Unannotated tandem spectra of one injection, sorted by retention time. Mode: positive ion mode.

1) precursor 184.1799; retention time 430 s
ProductMz:
96.081; 98.096; 105.033; 106.037; 126.128; 139.123; 165.902; 167.154
int:
19; 23; 11; 10; 16; 100; 13; 29

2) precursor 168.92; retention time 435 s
ProductMz:
62.989; 65.099; 95.877; 112.076; 116.044; 125.973; 126.080; 129.990; 132.999; 140.127; 145.888; 147.856; 150.915; 151.076; 151.088; 164.153
int:
23; 23; 23; 23; 22; 25; 21; 22; 20; 39; 27; 24; 100; 25; 29; 25

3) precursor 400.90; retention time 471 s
ProductMz:
302.924; 320.934; 382.890
int:
100; 40; 13

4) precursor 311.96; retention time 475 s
ProductMz:
164.034; 182.045; 268.081; 294.060
int:
7; 100; 22; 29

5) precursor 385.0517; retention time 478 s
ProductMz:
286.896; 304.907; 366.756; 366.862; 367.092; 367.111; 367.755; 368.077
int:
8; 6; 72; 100; 4; 4; 5; 42

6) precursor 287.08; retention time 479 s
ProductMz:
177.068; 269.113; 269.870
int:
100; 5; 7

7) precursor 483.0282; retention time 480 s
ProductMz:
384.766; 384.803; 385.803; 392.907; 401.769; 402.777; 419.780; 446.793; 464.726; 464.766; 464.805; 465.732
int:
100; 26; 5; 11; 18; 41; 5; 5; 7; 4; 84; 5

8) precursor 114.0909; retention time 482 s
ProductMz:
70.065; 72.081; 86.060; 86.096; 96.081; 97.065; 97.084
int:
5; 100; 9; 5; 35; 4; 26

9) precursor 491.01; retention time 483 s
ProductMz:
344.145; 410.800; 411.802; 418.771; 428.810; 429.811; 445.827; 446.757; 472.755; 472.792; 472.826; 473.710; 473.810
int:
4; 25; 6; 17; 28; 8; 100; 5; 4; 26; 22; 6; 14

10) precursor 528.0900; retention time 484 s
ProductMz:
280.874; 429.764; 429.872; 430.868; 447.775; 447.883; 448.879; 466.822; 482.740; 482.782; 482.815; 509.731; 509.770; 509.863; 510.731; 510.770; 510.808
int:
4; 19; 100; 98; 18; 13; 15; 7; 9; 5; 34; 25; 10; 25; 9; 6; 12

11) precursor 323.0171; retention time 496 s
ProductMz:
304.024; 305.028; 323.019
int:
100; 17; 44

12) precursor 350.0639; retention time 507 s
ProductMz:
304.024; 322.035; 350.066
int:
13; 100; 59

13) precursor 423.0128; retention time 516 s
ProductMz:
127.052; 143.883; 143.970; 144.037; 152.150; 171.049; 173.047; 192.987; 195.901; 220.168; 230.750; 276.236; 281.907; 298.029; 301.232; 304.012; 306.996; 324.881; 324.905; 325.021; 334.357; 342.847; 371.009; 390.951; 398.432; 404.822; 404.847; 405.168
int:
5; 5; 5; 6; 5; 69; 31; 6; 5; 5; 6; 6; 6; 9; 5; 8; 6; 13; 100; 5; 5; 10; 5; 5; 6; 25; 81; 9

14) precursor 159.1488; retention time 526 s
ProductMz:
72.081; 98.097; 114.055; 115.123; 116.107; 141.139; 142.123
int:
17; 33; 8; 11; 78; 40; 100

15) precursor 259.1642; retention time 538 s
ProductMz:
114.091; 128.071; 224.128; 241.155; 242.139
int:
26; 10; 7; 12; 100

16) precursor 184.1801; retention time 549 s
ProductMz:
96.081; 98.096; 126.128; 139.123; 167.154; 184.181
int:
28; 32; 18; 100; 33; 23

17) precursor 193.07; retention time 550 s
ProductMz:
150.066; 165.077; 166.061; 176.045; 193.072
int:
37; 16; 18; 100; 11

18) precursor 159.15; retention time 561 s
ProductMz:
72.081; 98.096; 115.123; 116.107; 140.107; 141.110; 141.139; 142.086; 142.123
int:
12; 16; 6; 100; 6; 6; 16; 6; 93

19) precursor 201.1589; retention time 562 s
ProductMz:
97.076; 113.107; 139.123; 157.134; 158.118; 183.149; 184.133
int:
14; 10; 14; 100; 11; 14; 5

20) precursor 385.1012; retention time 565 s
ProductMz:
241.154; 242.139; 259.165; 365.999; 367.002; 368.005; 368.080; 368.218; 368.255; 369.007; 369.200
int:
12; 15; 11; 10; 9; 100; 4; 26; 12; 6; 8

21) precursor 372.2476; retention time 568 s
ProductMz:
227.176; 245.186; 336.228; 337.212; 354.239; 355.223
int:
5; 6; 7; 57; 100; 84

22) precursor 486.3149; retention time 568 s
ProductMz:
210.149; 244.202; 245.186; 337.212; 338.216; 354.239; 355.223; 356.227; 358.270; 450.297; 467.323; 468.307; 469.310
int:
4; 5; 7; 47; 9; 14; 56; 5; 5; 5; 20; 100; 18

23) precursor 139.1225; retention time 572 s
ProductMz:
82.065; 96.081; 97.076; 98.096; 110.060; 111.092; 121.028; 121.040; 122.024; 122.096; 124.100; 139.123
int:
4; 13; 51; 24; 4; 49; 8; 6; 6; 21; 100; 52

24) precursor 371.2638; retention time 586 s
ProductMz:
227.176; 244.202; 336.229; 337.213; 353.255; 354.239
int:
5; 15; 11; 41; 7; 100

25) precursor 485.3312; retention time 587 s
ProductMz:
244.202; 245.206; 337.213; 338.216; 354.239; 355.242; 356.227; 358.271; 359.274; 451.300; 467.324; 468.328; 469.311
int:
14; 9; 29; 38; 31; 42; 28; 10; 14; 7; 23; 73; 100

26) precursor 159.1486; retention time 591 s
ProductMz:
72.081; 98.096; 114.091; 115.123; 116.107; 140.107; 141.111; 141.139; 142.123
int:
9; 13; 4; 5; 100; 10; 7; 9; 77

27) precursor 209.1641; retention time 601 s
ProductMz:
83.085; 96.081; 100.112; 110.060; 127.087; 139.087; 192.138; 209.165
int:
3; 3; 51; 6; 33; 50; 5; 100

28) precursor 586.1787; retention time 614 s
ProductMz:
368.083; 384.994; 385.997; 533.100; 541.125; 558.094; 568.116; 576.001; 577.004
int:
4; 36; 49; 4; 100; 5; 6; 11; 4

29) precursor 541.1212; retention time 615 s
ProductMz:
201.103; 523.114; 524.345; 541.116
int:
100; 71; 5; 7

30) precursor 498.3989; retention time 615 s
ProductMz:
244.202; 338.216; 354.240; 355.242; 372.306; 454.347; 455.086; 471.374; 476.847; 481.104; 481.302; 481.333; 481.360; 482.342
int:
4; 5; 6; 11; 7; 6; 4; 12; 4; 4; 6; 5; 24; 100

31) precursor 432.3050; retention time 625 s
ProductMz:
119.072; 131.943; 138.038; 159.870; 177.112; 179.044; 189.112; 189.230; 196.002; 207.123; 251.149; 254.022; 259.155; 273.169; 281.080; 291.180; 295.175; 328.813; 353.217; 369.193; 387.225; 387.248; 393.168; 414.079; 414.229; 423.315
int:
7; 6; 6; 7; 9; 6; 8; 6; 7; 14; 13; 6; 16; 9; 11; 19; 15; 6; 100; 9; 9; 26; 7; 35; 12; 6

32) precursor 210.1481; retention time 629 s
ProductMz:
100.076; 100.112; 101.115; 111.044; 112.076; 126.091; 127.087; 128.071; 139.087; 140.071; 140.090; 147.117; 164.143; 166.159; 175.112; 182.154; 192.138; 210.149
int:
7; 24; 8; 24; 8; 10; 7; 67; 9; 27; 6; 4; 11; 5; 7; 100; 46; 21

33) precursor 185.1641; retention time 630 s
ProductMz:
124.112; 128.107; 141.139; 142.123; 168.138
int:
4; 23; 48; 100; 48

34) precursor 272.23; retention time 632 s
ProductMz:
74.096; 103.131; 198.940; 199.049; 216.951; 245.116; 245.126; 253.896
int:
5; 44; 100; 16; 12; 4; 5; 5

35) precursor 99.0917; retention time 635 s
ProductMz:
54.045; 61.965; 72.908; 72.990; 78.092; 80.884; 92.959; 94.106; 96.019
int:
93; 83; 89; 90; 93; 97; 100; 90; 96

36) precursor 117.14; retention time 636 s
ProductMz:
80.007; 98.961; 100.112; 108.021
int:
5; 59; 100; 6

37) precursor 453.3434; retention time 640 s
ProductMz:
209.166; 210.150; 226.193; 336.231; 417.326; 435.336; 436.340; 453.346
int:
17; 6; 11; 20; 4; 93; 27; 100

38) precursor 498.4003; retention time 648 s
ProductMz:
337.213; 351.191; 354.239; 382.234; 385.317; 391.744; 418.831; 439.170; 445.280; 453.336; 454.290; 455.055; 455.323; 463.215; 463.292; 464.219; 479.306; 480.682; 481.302; 482.258
int:
12; 4; 8; 12; 7; 4; 6; 6; 8; 4; 4; 5; 20; 100; 16; 14; 6; 12; 95; 5

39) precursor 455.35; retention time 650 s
ProductMz:
209.165; 210.149; 210.168; 211.152; 226.191; 227.195; 327.284; 336.228; 337.232; 418.326; 436.336; 437.339; 455.349
int:
22; 6; 20; 5; 8; 7; 4; 8; 22; 8; 87; 6; 100

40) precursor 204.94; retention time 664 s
ProductMz:
58.065; 106.966; 114.035; 119.951; 120.024; 136.061; 138.964; 141.115; 142.034; 150.007; 151.039; 155.112; 155.974; 158.929; 158.961; 160.986; 163.922; 167.934; 176.050; 176.972; 177.025; 177.053; 177.102; 180.960; 183.186; 186.939; 187.148; 187.976; 194.060; 194.938; 195.009; 195.948; 195.994; 199.181; 201.789; 202.945
int:
10; 9; 5; 24; 100; 8; 6; 13; 36; 16; 19; 12; 14; 22; 10; 31; 7; 9; 26; 10; 6; 5; 8; 5; 5; 5; 19; 6; 8; 29; 5; 4; 4; 19; 4; 6

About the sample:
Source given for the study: environmental samples
Instrument: LTQ Orbitrap Velos Pro
Preparation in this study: Filtered stream water, nano-HPLC on in-house C18 column (ACN/water/formic acid gradient), LTQ Orbitrap Velos Pro, positive ESI, data-dependent top 5 CID MS2.
Material: stream water
Health: hydraulic fracturing unimpacted
Setting: West Elk stream
Microcosm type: abiotic
Time: day 21
Treatment: DBNPA biocide
Dataset: The impacts of the biocide 2-2-dibromo-3-nitrilopropionamide on microbial community structure and degradation potential in streams impacted by hydraulic fracturing activity
Tags: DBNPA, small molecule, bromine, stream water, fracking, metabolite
